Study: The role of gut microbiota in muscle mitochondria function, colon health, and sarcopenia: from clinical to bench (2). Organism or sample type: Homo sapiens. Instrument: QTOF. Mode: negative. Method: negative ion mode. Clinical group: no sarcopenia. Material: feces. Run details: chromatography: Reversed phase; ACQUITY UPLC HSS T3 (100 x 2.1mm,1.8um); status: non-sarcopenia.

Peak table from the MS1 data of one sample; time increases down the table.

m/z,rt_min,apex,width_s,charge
373.165,6.67,5.2e2,3,-
409.124,6.67,3.9e2,2,-
270.974,6.67,2.8e2,6,-
240.059,6.68,1.2e3,3,-
434.144,6.68,9.1e2,3,-
241.057,6.68,8.9e2,2,-
255.159,6.68,8.8e2,8,-
520.325,6.68,5.5e2,2,-
194.956,6.68,4.5e2,33,-
500.321,6.69,6.4e2,3,1
191.858,6.69,3.3e2,2,-
418.324,6.69,2.9e2,7,-
583.292,6.70,6.7e2,4,-
470.275,6.70,6.2e2,2,-
981.015,6.70,2.8e2,12,-
443.255,6.71,1.0e3,4,-
243.160,6.72,1.1e3,4,-
166.865,6.72,3.5e2,9,-
647.377,6.73,6.4e2,3,-
315.128,6.73,4.4e2,6,-
211.000,6.73,4.3e2,16,-
153.868,6.73,3.5e2,4,-
326.014,6.73,2.4e2,4,-
397.165,6.75,1.0e3,5,-
222.830,6.75,4.6e2,50,-
253.827,6.75,3.1e2,12,-
143.867,6.76,5.8e2,70,-
195.769,6.76,4.0e2,3,-
342.959,6.77,2.8e2,3,-
209.903,6.78,4.0e2,4,-
515.266,6.78,3.7e2,4,-
240.924,6.78,2.5e2,5,-
210.949,6.79,1.1e3,43,-
498.288,6.79,6.1e2,3,-
211.946,6.80,1.1e3,41,-
418.324,6.81,3.1e2,6,-
499.917,6.81,2.7e2,2,-
269.175,6.81,2.5e2,3,-
421.129,6.82,5.3e2,4,-
173.013,6.82,4.3e2,60,-
101.002,6.82,3.6e2,9,-
529.866,6.82,3.0e2,4,-
283.152,6.82,2.8e2,6,-
465.318,6.83,3.2e2,2,-
467.299,6.84,3.5e2,12,-
329.232,6.85,8.8e2,3,-
183.139,6.85,6.5e2,4,-
391.284,6.86,4.7e2,11,-
191.858,6.86,3.7e2,18,-
567.298,6.86,3.3e2,3,-
364.938,6.86,3.0e2,15,-
270.974,6.86,2.8e2,3,-
198.907,6.87,7.6e2,36,-
511.271,6.87,5.7e2,7,-
506.310,6.87,5.1e2,2,-
453.056,6.87,3.6e2,2,-
260.945,6.87,4.3e2,3,-
158.939,6.87,3.6e2,13,-
634.887,6.87,3.1e2,5,-
240.924,6.87,3.0e2,4,-
500.912,6.87,2.6e2,4,-
551.303,6.89,1.1e3,7,1
443.256,6.90,6.6e2,3,-
311.185,6.91,1.0e3,3,-
335.186,6.91,7.3e2,3,-
258.819,6.91,3.3e2,12,-
101.002,6.92,3.2e2,3,-
222.952,6.92,1.3e3,119,-
155.144,6.92,8.0e2,38,-
187.134,6.92,5.1e2,4,-
211.000,6.92,3.9e2,13,-
418.323,6.92,2.7e2,3,-
471.241,6.93,7.8e2,5,-
498.281,6.93,3.3e2,2,-
499.916,6.93,2.9e2,6,-
479.300,6.94,4.5e2,4,-
197.930,6.94,3.4e2,8,-
217.850,6.95,3.3e2,3,-
166.865,6.95,3.1e2,8,-
448.306,6.96,4.9e2,2,-
199.902,6.96,4.1e2,30,-
483.295,6.96,2.7e2,4,-
465.320,6.96,1.3e3,3,1
270.974,6.96,3.0e2,4,-
634.889,6.96,2.7e2,3,-
417.321,6.97,9.6e2,68,-
528.316,6.97,3.5e2,2,-
467.301,6.97,3.2e2,9,-
501.296,6.97,3.0e2,3,-
222.833,6.97,2.9e2,5,-
446.229,6.97,2.9e2,2,-
243.790,6.98,3.4e2,16,-
143.108,6.99,1.3e3,4,-
175.051,6.99,6.4e2,2,-
193.816,6.99,4.3e2,61,-
312.027,7.00,5.4e2,4,-
471.307,7.01,4.0e2,2,-
498.316,7.01,3.7e2,2,-
405.264,7.02,7.5e2,2,-
384.038,7.03,5.0e2,2,-
